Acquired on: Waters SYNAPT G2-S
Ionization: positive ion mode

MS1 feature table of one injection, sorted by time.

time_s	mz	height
89	217.960	4.1e2
89	331.915	2.8e2
89	281.896	1.7e2
89	98.972	1.5e2
91	282.882	4.2e2
91	157.974	3.8e2
91	310.849	3.1e2
91	239.889	2.8e2
91	144.965	2.4e2
91	114.092	2.3e2
91	172.942	2.2e2
91	281.875	2.0e2
91	211.916	1.6e2
93	139.982	1.9e3
93	234.934	5.8e2
93	181.980	5.5e2
93	293.845	4.6e2
93	219.948	4.1e2
93	291.866	3.2e2
93	189.935	2.6e2
93	217.956	2.5e2
93	223.908	2.0e2
96	185.924	6.3e2
96	181.925	4.6e2
96	186.927	4.3e2
96	135.970	3.2e2
96	296.844	3.2e2
96	230.867	3.1e2
96	208.913	2.5e2
96	193.131	2.4e2
96	295.836	2.4e2
96	190.966	1.8e2
96	388.824	1.3e2
98	281.101	5.0e2
98	214.890	3.6e2
98	304.890	3.1e2
98	313.910	1.4e2
100	136.922	3.2e2
100	186.923	3.2e2
100	296.839	2.2e2
